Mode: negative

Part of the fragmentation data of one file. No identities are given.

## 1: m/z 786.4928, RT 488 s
strong (>30%): 786.4929
medium (5-30%): 782.4974 783.5015

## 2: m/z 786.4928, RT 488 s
strong (>30%): 78.9589 255.2331 671.4662 152.9960 391.2257 279.2329
medium (5-30%): 409.2363 415.2261 96.9697 196.8949

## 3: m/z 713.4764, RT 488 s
strong (>30%): 713.4764

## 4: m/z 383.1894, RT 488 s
strong (>30%): 116.9287 383.1901 99.9259 115.9209
medium (5-30%): 337.3477

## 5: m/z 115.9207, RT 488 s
strong (>30%): 115.9208 99.9258

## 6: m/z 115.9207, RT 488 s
strong (>30%): 115.9208 99.9258

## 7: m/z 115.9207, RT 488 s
strong (>30%): 115.9208 99.9258

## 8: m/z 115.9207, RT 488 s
strong (>30%): 115.9209 99.9258

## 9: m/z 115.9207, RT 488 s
strong (>30%): 115.9207 99.9258

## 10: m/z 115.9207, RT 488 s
strong (>30%): 115.9209 99.9258

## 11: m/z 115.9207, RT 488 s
strong (>30%): 115.9208 99.9259

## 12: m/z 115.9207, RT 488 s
strong (>30%): 115.9209 99.9259

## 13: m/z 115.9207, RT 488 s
strong (>30%): 115.9210 99.9259

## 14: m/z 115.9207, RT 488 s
strong (>30%): 115.9207
medium (5-30%): 99.9258

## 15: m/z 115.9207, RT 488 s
strong (>30%): 115.9209 99.9259

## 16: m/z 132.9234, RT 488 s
strong (>30%): 115.9208
weak (<5%): 132.9234

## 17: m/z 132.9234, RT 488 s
strong (>30%): 115.9208
weak (<5%): 132.9235

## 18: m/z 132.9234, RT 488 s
strong (>30%): 115.9208
medium (5-30%): 132.9234

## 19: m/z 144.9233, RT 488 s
strong (>30%): 115.9208

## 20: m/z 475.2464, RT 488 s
strong (>30%): 475.2460 279.2332
medium (5-30%): 195.0065
weak (<5%): 78.9589

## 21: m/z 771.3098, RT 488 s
strong (>30%): 673.4090 383.1894 663.3807 769.3128 665.3775 771.3101 674.4122 767.3162 675.4066 664.3839

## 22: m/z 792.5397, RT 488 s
strong (>30%): 792.5398

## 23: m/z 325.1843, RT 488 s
strong (>30%): 325.1844

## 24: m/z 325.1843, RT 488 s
strong (>30%): 325.1847

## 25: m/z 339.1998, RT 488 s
strong (>30%): 339.2002
weak (<5%): 183.0122

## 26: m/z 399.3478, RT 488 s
strong (>30%): 399.3478

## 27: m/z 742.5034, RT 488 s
strong (>30%): 742.5079 279.2330 255.2332
medium (5-30%): 78.9588

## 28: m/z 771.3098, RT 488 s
strong (>30%): 196.8949
medium (5-30%): 178.8844 735.3349 180.9000 279.2328
weak (<5%): 281.2486 457.1094 733.3380 661.3831 697.3602

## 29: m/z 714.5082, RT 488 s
strong (>30%): 279.2330 714.5040 255.2331
medium (5-30%): 280.2363

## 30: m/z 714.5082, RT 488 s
strong (>30%): 714.4998 279.2331 255.2332
medium (5-30%): 280.2366

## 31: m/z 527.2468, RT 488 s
strong (>30%): 527.2472 115.9206 116.9285
medium (5-30%): 99.9257 125.0971 283.2639 187.0972
weak (<5%): 261.1342 168.9591 243.1234

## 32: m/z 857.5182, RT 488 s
strong (>30%): 857.5183

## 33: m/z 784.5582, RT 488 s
strong (>30%): 784.5583

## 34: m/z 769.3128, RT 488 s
strong (>30%): 733.3359 116.9286 697.3600 659.3851
medium (5-30%): 661.3834 623.4088 731.3370 695.3595 99.9258 115.9208

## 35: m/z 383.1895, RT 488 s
strong (>30%): 383.1891
medium (5-30%): 116.9286 99.9258 115.9208

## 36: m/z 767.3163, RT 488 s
strong (>30%): 383.1895 673.4091 663.3807 665.3777 767.3163 674.4124 675.4068
medium (5-30%): 664.3841 384.1918 666.3809

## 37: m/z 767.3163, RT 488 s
strong (>30%): 767.3082 731.3380 695.3615 659.3852
medium (5-30%): 623.4083
weak (<5%): 311.2232

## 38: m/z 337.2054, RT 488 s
strong (>30%): 337.2057
medium (5-30%): 96.9602

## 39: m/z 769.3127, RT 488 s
strong (>30%): 194.9005 659.3860
medium (5-30%): 279.2330 661.3843 196.8947 697.3599 623.4089 695.3632 281.2485 152.9960

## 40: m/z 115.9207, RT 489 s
strong (>30%): 115.9209
medium (5-30%): 99.9259

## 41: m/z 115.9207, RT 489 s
strong (>30%): 115.9209
medium (5-30%): 99.9259

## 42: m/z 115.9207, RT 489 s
strong (>30%): 115.9208
medium (5-30%): 99.9259

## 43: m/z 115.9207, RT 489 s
strong (>30%): 115.9208
medium (5-30%): 99.9258

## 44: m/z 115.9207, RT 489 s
strong (>30%): 115.9207
medium (5-30%): 99.9258

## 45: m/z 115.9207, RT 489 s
strong (>30%): 115.9208
medium (5-30%): 99.9258

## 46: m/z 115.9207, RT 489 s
strong (>30%): 115.9206
medium (5-30%): 99.9257

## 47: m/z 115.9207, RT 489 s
strong (>30%): 115.9207
medium (5-30%): 99.9258

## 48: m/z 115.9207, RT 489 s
strong (>30%): 115.9207
medium (5-30%): 99.9258

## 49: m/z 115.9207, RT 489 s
strong (>30%): 115.9208
medium (5-30%): 99.9258

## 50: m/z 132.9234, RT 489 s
strong (>30%): 115.9209
medium (5-30%): 132.9235

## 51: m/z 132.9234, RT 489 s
strong (>30%): 115.9208
medium (5-30%): 132.9235

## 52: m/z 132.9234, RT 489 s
strong (>30%): 115.9207
medium (5-30%): 132.9234

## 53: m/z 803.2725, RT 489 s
strong (>30%): 803.2724

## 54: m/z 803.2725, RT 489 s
strong (>30%): 803.2815 767.3000 731.3226
medium (5-30%): 695.3460 693.3450 657.3692 729.3200 659.3716 765.2981 621.3907

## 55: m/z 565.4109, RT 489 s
strong (>30%): 565.4109

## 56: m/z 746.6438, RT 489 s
strong (>30%): 746.6438

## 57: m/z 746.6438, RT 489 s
strong (>30%): 746.6448 710.6683

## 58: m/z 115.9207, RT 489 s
strong (>30%): 115.9208
medium (5-30%): 99.9258

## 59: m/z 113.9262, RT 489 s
strong (>30%): 113.9261
medium (5-30%): 97.9312

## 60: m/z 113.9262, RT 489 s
strong (>30%): 113.9263
medium (5-30%): 97.9313

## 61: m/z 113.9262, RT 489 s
strong (>30%): 113.9261
medium (5-30%): 97.9312

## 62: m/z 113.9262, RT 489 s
strong (>30%): 113.9262
medium (5-30%): 97.9313

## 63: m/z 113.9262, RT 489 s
strong (>30%): 113.9261
medium (5-30%): 97.9312

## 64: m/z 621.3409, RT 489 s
strong (>30%): 621.3411

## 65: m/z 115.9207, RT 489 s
strong (>30%): 115.9207
medium (5-30%): 99.9258

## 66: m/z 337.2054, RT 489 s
strong (>30%): 337.2054

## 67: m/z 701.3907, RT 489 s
strong (>30%): 701.3912 699.3941

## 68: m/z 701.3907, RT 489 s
strong (>30%): 701.3897 665.4150 627.4394
medium (5-30%): 663.4162 591.4637 629.4390
weak (<5%): 297.2433

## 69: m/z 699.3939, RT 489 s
strong (>30%): 663.4167 699.3931 627.4401
medium (5-30%): 591.4628
weak (<5%): 200.9552

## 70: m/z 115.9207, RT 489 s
strong (>30%): 115.9208
medium (5-30%): 99.9258

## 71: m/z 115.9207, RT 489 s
strong (>30%): 115.9209
medium (5-30%): 99.9259

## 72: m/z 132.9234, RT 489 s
strong (>30%): 115.9208
medium (5-30%): 132.9235

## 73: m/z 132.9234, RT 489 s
strong (>30%): 115.9209
medium (5-30%): 132.9234

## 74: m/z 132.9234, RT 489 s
strong (>30%): 115.9208
medium (5-30%): 132.9235

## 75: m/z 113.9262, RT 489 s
strong (>30%): 113.9263
medium (5-30%): 97.9314

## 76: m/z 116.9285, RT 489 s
strong (>30%): 116.9286
medium (5-30%): 99.9258
weak (<5%): 100.9259

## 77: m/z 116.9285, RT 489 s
strong (>30%): 116.9287
medium (5-30%): 99.9259
weak (<5%): 100.9261

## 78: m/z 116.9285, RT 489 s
strong (>30%): 116.9287
medium (5-30%): 99.9259
weak (<5%): 100.9260

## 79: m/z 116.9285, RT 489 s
strong (>30%): 116.9286
medium (5-30%): 99.9258
weak (<5%): 100.9260

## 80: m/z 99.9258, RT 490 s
strong (>30%): 99.9258
weak (<5%): 98.9391

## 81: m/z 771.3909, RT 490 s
strong (>30%): 196.8949 78.9590
medium (5-30%): 178.8844 771.3885 180.9001
weak (<5%): 179.8922 279.2328

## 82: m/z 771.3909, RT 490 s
strong (>30%): 196.8947 78.9589
medium (5-30%): 771.3879 180.8998 178.8842
weak (<5%): 179.8920 279.2330

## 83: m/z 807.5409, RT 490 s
strong (>30%): 807.5428 769.5668
medium (5-30%): 771.5714
weak (<5%): 771.3074 769.3000 733.3245 589.5031 697.3477 659.3713 735.3220

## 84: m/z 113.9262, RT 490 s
strong (>30%): 113.9264
medium (5-30%): 97.9314

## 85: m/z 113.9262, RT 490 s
strong (>30%): 113.9264
medium (5-30%): 97.9314

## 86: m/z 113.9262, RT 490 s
strong (>30%): 113.9262
medium (5-30%): 97.9313

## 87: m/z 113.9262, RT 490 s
strong (>30%): 113.9263
medium (5-30%): 97.9314

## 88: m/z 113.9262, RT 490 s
strong (>30%): 113.9263
medium (5-30%): 97.9313

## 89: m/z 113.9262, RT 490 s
strong (>30%): 113.9264
medium (5-30%): 97.9314

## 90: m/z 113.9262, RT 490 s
strong (>30%): 113.9263
medium (5-30%): 97.9313

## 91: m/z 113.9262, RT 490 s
strong (>30%): 113.9263
medium (5-30%): 97.9313

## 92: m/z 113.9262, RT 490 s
strong (>30%): 113.9263
medium (5-30%): 97.9314

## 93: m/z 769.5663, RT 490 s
strong (>30%): 768.5629 769.5664

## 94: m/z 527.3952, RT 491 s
strong (>30%): 527.3951

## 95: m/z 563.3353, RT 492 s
strong (>30%): 563.3353

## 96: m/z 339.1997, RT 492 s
strong (>30%): 339.2000
weak (<5%): 183.0121

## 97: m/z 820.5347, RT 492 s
strong (>30%): 820.5349

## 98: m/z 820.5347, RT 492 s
strong (>30%): 820.5366
medium (5-30%): 784.5595

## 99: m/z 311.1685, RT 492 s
strong (>30%): 311.1689

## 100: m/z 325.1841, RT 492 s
strong (>30%): 325.1845
weak (<5%): 183.0120

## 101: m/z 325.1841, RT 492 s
strong (>30%): 325.1844 183.0120

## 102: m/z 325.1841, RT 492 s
strong (>30%): 325.1845 183.0122

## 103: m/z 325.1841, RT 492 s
strong (>30%): 325.1841 183.0118

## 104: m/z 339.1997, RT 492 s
strong (>30%): 339.1999 183.0118

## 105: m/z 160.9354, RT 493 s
strong (>30%): 160.9355
medium (5-30%): 159.9392

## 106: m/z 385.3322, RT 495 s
strong (>30%): 385.3322

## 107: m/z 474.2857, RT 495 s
strong (>30%): 474.2865

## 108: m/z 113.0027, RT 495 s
strong (>30%): 68.9955
medium (5-30%): 113.0027

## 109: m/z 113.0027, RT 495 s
strong (>30%): 68.9955
medium (5-30%): 113.0029

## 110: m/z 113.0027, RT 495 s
strong (>30%): 68.9955
medium (5-30%): 113.0028

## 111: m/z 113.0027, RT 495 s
strong (>30%): 68.9955
medium (5-30%): 113.0028

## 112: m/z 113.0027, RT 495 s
strong (>30%): 68.9956
medium (5-30%): 113.0028

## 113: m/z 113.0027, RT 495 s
strong (>30%): 68.9955
medium (5-30%): 113.0029 69.0126

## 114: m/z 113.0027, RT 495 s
strong (>30%): 68.9956
medium (5-30%): 113.0029 69.0127

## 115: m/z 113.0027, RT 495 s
strong (>30%): 68.9955
medium (5-30%): 113.0029 69.0126

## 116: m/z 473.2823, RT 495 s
strong (>30%): 473.2821

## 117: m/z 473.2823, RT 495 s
strong (>30%): 473.2829
weak (<5%): 205.1598 457.2499

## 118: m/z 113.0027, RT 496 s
strong (>30%): 68.9955
medium (5-30%): 113.0027
weak (<5%): 95.9523
